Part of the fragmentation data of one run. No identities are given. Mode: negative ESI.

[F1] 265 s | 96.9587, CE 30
78.9574:87 79.9556:3 96.9584:100

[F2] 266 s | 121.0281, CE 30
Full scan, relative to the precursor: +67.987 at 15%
58.9927:4 108.0196:6 116.9849:4 121.0280:100

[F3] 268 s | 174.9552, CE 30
75.0074:3 100.0077:18 101.0037:29 117.0353:2 118.9649:7 130.0181:2 131.0139:8 145.0286:10 146.0258:13 146.9594:100 160.9758:2

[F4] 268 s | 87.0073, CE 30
58.1492:27 61.5456:23 65.1446:22 79.4703:23 87.0075:100

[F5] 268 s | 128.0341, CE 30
69.7246:100 86.3112:14 97.7153:29 128.0344:23

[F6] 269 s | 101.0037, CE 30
62.2113:9 71.6598:17 74.7499:8 85.1480:9 96.1395:9 98.7635:10 101.0036:100

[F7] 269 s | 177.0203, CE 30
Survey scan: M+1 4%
78.9574:45 92.9947:4 100.0076:12 101.0035:100 113.0008:3 131.0145:7 141.8672:10 146.0257:20 158.9245:17 174.0090:3 175.0038:17

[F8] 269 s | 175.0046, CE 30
72.9916:3 75.0074:3 100.0078:21 101.0037:35 118.9648:9 131.0151:6 145.0285:11 146.0258:23 146.9593:100

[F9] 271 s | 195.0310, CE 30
61.0087:4 69.9255:4 89.0034:9 116.9982:4 130.9910:6 160.8402:100 190.9989:4 193.0153:3 195.0327:2

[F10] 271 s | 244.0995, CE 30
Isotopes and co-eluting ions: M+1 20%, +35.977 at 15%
71.0123:4 87.0075:2 114.0355:1 130.0855:6 140.0702:1 171.0812:10 172.0768:47 173.0809:2 180.9876:2 183.1147:2 200.1101:5 215.9001:1 225.0932:2 226.0899:12 244.0980:100

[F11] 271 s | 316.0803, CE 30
78.9573:11 88.0387:26 89.0233:3 96.9682:100 129.9225:4 146.0811:4 218.1041:48 219.1068:3 226.0895:14 268.0129:2 271.0129:8

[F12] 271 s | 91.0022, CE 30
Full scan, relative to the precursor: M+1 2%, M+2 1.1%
58.3296:59 71.3381:100

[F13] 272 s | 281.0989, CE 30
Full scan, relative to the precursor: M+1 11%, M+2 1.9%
61.9871:100 88.0388:2 172.0767:3 218.1013:3 237.1215:2 244.1015:12

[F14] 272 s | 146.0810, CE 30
71.0486:66 72.9668:70 101.0036:100 102.9472:78 127.0535:63

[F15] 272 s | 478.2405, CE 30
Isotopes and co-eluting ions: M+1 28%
128.0344:23 130.0856:50 132.1331:6 138.0729:6 169.8568:6 226.0895:6 241.1194:100 242.1241:6 242.9984:6 259.1299:91 438.8674:6 453.2607:6

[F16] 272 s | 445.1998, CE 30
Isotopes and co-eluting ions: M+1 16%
88.0388:20 146.0811:5 218.1040:38 219.1068:3 225.0932:19 226.0891:100 227.0924:5

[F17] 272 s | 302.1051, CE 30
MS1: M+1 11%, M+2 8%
75.0074:27 82.9526:4 88.0388:7 146.0811:3 199.9869:7 218.1044:9 225.0931:17 226.0892:100 227.0922:5 244.1016:2

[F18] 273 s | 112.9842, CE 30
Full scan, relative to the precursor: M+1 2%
68.9942:100 112.9845:6

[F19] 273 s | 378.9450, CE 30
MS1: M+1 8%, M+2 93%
120.9008:9 160.8400:10 204.9241:4 212.9046:4 269.0189:6 271.0137:87 272.0193:5 304.9945:4 306.9898:100 307.9971:8

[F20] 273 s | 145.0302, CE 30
71.0486:14 87.0244:21 88.0373:9 101.0036:13 145.0301:100

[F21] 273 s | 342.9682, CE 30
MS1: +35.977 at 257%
114.0552:5 120.9006:21 122.8932:4 126.0180:5 129.9211:2 185.0573:5 204.9241:4 226.1185:4 227.1021:2 241.0024:2 269.0187:4 271.0135:100 272.0187:11 300.1219:7 306.9898:39 307.9973:6

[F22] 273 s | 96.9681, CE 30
70.6419:4 78.9574:100 79.9556:6

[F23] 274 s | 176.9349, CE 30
78.9574:44 92.9948:6 100.0077:14 101.0036:100 113.0008:5 131.0135:8 133.0309:2 146.0257:20 158.9247:15 174.0090:3 175.0037:18 176.9345:24

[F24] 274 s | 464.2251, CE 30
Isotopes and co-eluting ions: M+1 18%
73.9340:7 88.0388:7 113.0338:9 130.0854:68 183.1124:15 210.0778:25 218.1013:10 226.0895:10 227.1021:100 245.1176:8 346.8063:7 390.8630:6

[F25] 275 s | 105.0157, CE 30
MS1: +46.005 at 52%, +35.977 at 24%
53.3006:44 64.7989:47 65.7204:40 71.4118:75 72.9916:99 75.0068:42 96.7522:50 105.0179:100

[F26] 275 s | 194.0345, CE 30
61.0087:44 66.0333:15 72.9686:11 88.0075:26 89.0041:100 90.9320:12 92.9275:19 116.9993:32 118.0312:11 119.0152:11 130.9912:74 134.0246:12 146.0242:15 150.0557:24 158.8452:91 162.8380:31 164.1546:12 190.0039:13 190.9990:33

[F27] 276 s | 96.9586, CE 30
78.9574:87 79.9557:4 96.9584:100

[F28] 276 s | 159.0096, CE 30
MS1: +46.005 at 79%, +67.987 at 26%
57.0329:4 72.9916:2 78.9654:2 87.0067:3 97.0644:8 100.0078:10 101.0035:20 102.9868:4 114.9874:4 130.9824:20 159.0102:100

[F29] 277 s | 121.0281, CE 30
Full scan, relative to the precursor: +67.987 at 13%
53.2582:3 71.7075:7 72.0578:4 92.6012:4 121.0279:100

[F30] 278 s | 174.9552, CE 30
72.9916:3 75.0074:4 100.0076:16 101.0036:31 118.9647:9 131.0138:6 145.0284:8 146.0260:13 146.9593:100

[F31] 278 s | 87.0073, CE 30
55.0624:17 56.4809:23 72.6974:21 77.9908:17 85.2442:21 87.0071:100

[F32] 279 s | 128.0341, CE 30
52.2165:36 60.9829:39 72.9697:62 73.5502:33 86.6261:41 105.4346:39 128.0344:100

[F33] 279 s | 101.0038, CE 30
64.1575:7 67.4571:7 69.7279:36 80.7261:7 97.7162:12 101.0035:100

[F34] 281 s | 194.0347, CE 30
61.0088:5 89.0034:11 116.9981:5 130.9909:9 160.8403:100 190.9992:5

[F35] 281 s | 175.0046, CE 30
72.9691:2 75.0074:2 100.0078:18 101.0035:29 113.0589:3 118.9650:8 131.0137:6 145.0282:8 146.0257:15 146.9592:100

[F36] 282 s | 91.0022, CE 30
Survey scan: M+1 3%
59.9884:57 63.4153:57 63.7297:59 68.9177:59 71.3381:100 84.7891:56 87.8925:66

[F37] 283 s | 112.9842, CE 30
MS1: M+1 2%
68.9942:100 71.2826:3 112.9836:6

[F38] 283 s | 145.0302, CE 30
70.9816:25 74.0977:10 82.9419:10 87.0244:32 101.0045:15 145.0299:100

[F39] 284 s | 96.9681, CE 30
78.9574:100 79.9556:5

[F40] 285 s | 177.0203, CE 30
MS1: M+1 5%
78.9573:51 92.9947:6 98.0229:3 100.0076:12 101.0035:100 113.0006:7 128.0344:2 131.0148:7 133.0309:2 141.8672:11 146.0257:18 158.9244:22 175.0036:21

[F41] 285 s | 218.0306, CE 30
68.9937:2 71.0123:6 79.0266:2 80.0113:2 83.0494:3 87.0051:8 88.0389:81 101.0036:5 112.9837:9 127.8683:3 131.0123:4 137.0233:3 146.0811:36 147.0827:3 159.8581:4 161.8550:2 173.0809:2 187.8708:2 218.0310:100

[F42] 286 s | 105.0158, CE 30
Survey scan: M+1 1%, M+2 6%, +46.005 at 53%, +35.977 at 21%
72.0898:42 72.9916:61 93.8115:35 105.0179:100

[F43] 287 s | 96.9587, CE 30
78.9574:84 79.9557:4 96.9584:100

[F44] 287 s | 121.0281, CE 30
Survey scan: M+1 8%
53.0059:4 53.3786:3 71.7058:7 75.1296:3 108.5894:3 121.0281:100

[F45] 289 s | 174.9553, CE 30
75.0074:2 98.0229:5 100.0077:14 101.0035:26 118.9649:9 128.0344:5 131.0151:3 145.0281:7 146.0256:10 146.9608:100

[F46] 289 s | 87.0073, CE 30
58.3681:26 71.1162:21 71.2895:62 87.0075:100

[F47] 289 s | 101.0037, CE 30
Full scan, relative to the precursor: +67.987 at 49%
50.5356:6 63.2795:7 70.0499:7 72.2072:14 83.4768:6 88.3641:6 89.6142:8 101.0036:100

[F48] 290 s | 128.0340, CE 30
66.1317:32 70.8287:92 81.2376:28 128.0344:100

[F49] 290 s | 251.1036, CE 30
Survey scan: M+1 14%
73.0390:92 103.0493:8 121.0710:2 147.0439:18 164.0710:39 175.0215:2 185.8742:3 221.0921:100 222.0964:10 233.0937:4 251.1035:47

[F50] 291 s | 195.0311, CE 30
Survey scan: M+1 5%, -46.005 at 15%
61.0088:6 89.0034:13 92.9275:3 116.9984:5 130.9909:13 160.8403:100 190.9990:3 193.0153:5 195.0327:4

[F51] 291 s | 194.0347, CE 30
61.0087:50 88.0075:23 89.0033:100 90.0973:12 90.9320:19 92.9275:15 116.0022:13 116.9981:50 130.9912:96 134.9566:11 135.1620:11 146.0259:21 158.8450:69 162.8380:17 164.0370:13 190.0039:12 190.8714:10 190.9990:49

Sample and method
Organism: Homo sapiens
Acquired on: Agilent 6545 QTOF
Strain: MDA-MB-231
Genotype: control (empty vector)
Extract: 80% methanol
Material: breast cancer cells
Sample: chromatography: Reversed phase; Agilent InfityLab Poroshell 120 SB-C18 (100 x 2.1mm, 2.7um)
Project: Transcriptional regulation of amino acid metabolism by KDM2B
